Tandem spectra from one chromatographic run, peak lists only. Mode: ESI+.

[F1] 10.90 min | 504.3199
Product m/z	intensity
504.3242	100
310.3072	46
133.0851	45
170.0808	40
198.9453	32
501.6035	32
168.9987	31
141.1139	31
76.9614	30
213.1102	30
72.0348	29
185.0774	29
336.6641	29
377.0523	29
363.6703	28
89.0798	28
125.8751	26
67.9628	25

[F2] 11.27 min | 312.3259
Product m/z	intensity
312.3251	100
312.0645	15
311.9994	4
312.2712	3
311.0862	1

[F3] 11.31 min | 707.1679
Product m/z	intensity
707.1613	100
519.3592	93
423.1989	65
533.3724	58
283.2593	56
362.7227	55
552.7321	55
379.9555	53
219.2520	49
498.5648	48
122.0195	48
114.0541	48
92.8636	47
57.9707	45
66.9208	43

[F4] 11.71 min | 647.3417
Product m/z	intensity
647.3391	100
527.3902	3
528.3934	1
567.3836	1

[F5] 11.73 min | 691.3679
Product m/z	intensity
691.3654	100
349.1775	3
571.4165	3
367.1882	1
572.4175	1

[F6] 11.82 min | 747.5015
Product m/z	intensity
385.1769	100
747.4909	18
469.2759	18
519.2910	12
104.1063	8
132.1014	5

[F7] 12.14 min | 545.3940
Product m/z	intensity
545.3942	100
377.2051	43
209.0179	14
129.0517	3

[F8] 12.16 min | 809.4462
Product m/z	intensity
555.2182	100
809.4397	77
581.2337	55
270.9850	16
299.1945	8
329.0261	8
273.1794	6

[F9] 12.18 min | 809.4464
Product m/z	intensity
555.2184	100
809.4411	81
581.2335	52
270.9848	15
299.1951	9
329.0251	5

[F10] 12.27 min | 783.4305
Product m/z	intensity
555.2189	100
783.4266	46
556.2222	20
270.9850	11
273.1791	9
329.0264	5

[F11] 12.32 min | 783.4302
Product m/z	intensity
555.2188	100
783.4263	36
556.2220	22
270.9849	11
273.1791	9
329.0263	6

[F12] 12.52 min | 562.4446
Product m/z	intensity
562.4510	100
320.2190	16
334.2383	3
152.0746	2
553.4060	2
59.9852	2
278.2138	2
272.7578	2
333.7704	2
406.3941	2
126.9167	2
244.0742	2
101.0484	2
96.9139	2

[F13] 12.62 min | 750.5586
Product m/z	intensity
579.3574	100
453.2172	67
705.4982	55
327.0767	23
586.4434	7
71.0855	4

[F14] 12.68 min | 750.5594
Product m/z	intensity
579.3571	100
453.2176	74
705.4975	60
327.0776	25
586.4361	5
85.1005	4

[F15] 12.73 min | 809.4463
Product m/z	intensity
555.2186	100
809.4410	95
581.2347	91
270.9848	18
299.1946	11
273.1790	7
329.0248	7

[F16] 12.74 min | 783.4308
Product m/z	intensity
555.2186	100
783.4259	42
273.1801	11
270.9850	8
285.2404	7
329.0266	6

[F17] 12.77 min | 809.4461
Product m/z	intensity
555.2185	100
581.2336	95
809.4417	85
270.9848	21
299.1950	13
329.0266	11
273.1783	11
288.9970	4

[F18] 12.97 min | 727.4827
Product m/z	intensity
727.4798	100

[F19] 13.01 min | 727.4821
Product m/z	intensity
727.4800	100
727.5904	3

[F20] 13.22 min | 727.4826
Product m/z	intensity
727.4796	100

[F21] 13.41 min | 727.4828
Product m/z	intensity
727.4791	100
642.3658	1

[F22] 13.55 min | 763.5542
Product m/z	intensity
59.0600	100
195.0019	22
198.9735	17
168.7981	5
79.0918	5
237.9629	5
639.9136	5
109.0623	5
534.3109	5
614.3535	5
726.9599	5
307.9013	5
296.0592	5
206.8966	5
518.0045	5
65.0514	5
523.4106	5
395.3940	5
271.8538	5
519.1328	5
75.0031	4

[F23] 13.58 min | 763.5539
Product m/z	intensity
59.0605	100
195.0020	27
198.9743	26
470.0906	7
245.1296	7
152.8387	7
608.1349	7
409.0435	6
401.0867	6
214.7507	6
148.1924	6
312.1002	6
57.9952	6
114.1250	6
149.1880	6
319.3095	6
282.7414	6
234.9996	5
59.9677	5
74.1094	5

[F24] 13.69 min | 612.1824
Product m/z	intensity
357.0661	100
355.0684	58
239.0940	52
91.0567	38
356.0685	38
299.0602	35
301.0577	32
167.0546	28
241.0906	25
285.0081	21
375.0768	18
300.0610	17
287.0078	17
420.9911	16
240.0948	15
114.0727	12
373.0777	11
303.0191	10
221.0831	10
286.0090	9
417.0327	9
305.0182	8
149.0445	8
270.9734	8
268.9774	7
418.9932	6
374.0796	6
344.9752	6
346.9721	6
169.0510	5
419.9925	5
304.0190	5
288.9853	5
225.0414	5
223.0793	5

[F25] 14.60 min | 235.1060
Product m/z	intensity
235.1042	100
151.0383	52
111.0530	19
217.1207	6
189.1258	4
175.0742	4
175.1105	3
189.0894	3
179.1049	3
217.0840	3
207.0529	3
207.0999	2

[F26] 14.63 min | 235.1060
Product m/z	intensity
235.1065	100
151.0383	51
111.0530	14
175.0743	4
217.0869	4
179.1066	4
175.1118	3
217.1226	3
207.0541	3
207.1017	3
189.1273	3
189.0911	3
147.0804	3
193.1232	2

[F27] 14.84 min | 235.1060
Product m/z	intensity
235.1054	100
151.0383	46
111.0530	18
175.0744	5
217.0845	5
217.1212	5
189.1262	4
175.1114	4
179.1060	3
161.0956	3
189.0905	3
207.0532	2
193.0853	2
206.9700	2
207.1007	2
151.0751	2

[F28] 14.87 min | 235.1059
Product m/z	intensity
235.1047	100
151.0383	50
111.0530	17
189.1270	5
217.1210	5
179.1058	5
175.1112	5
207.0518	4
175.0741	4
161.0953	3
207.1000	3
193.0840	3
217.0847	3
193.1213	2
207.1372	2
224.8996	2
189.0892	2
151.0743	2

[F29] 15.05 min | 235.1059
Product m/z	intensity
235.1045	100
151.0383	47
111.0530	16
217.1204	5
175.1109	4
179.1057	4
175.0744	4
189.0905	3
217.0833	3
189.1268	3
207.1005	2
151.0744	2

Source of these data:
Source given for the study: environmental samples
MS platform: LTQ Orbitrap Elite
Sample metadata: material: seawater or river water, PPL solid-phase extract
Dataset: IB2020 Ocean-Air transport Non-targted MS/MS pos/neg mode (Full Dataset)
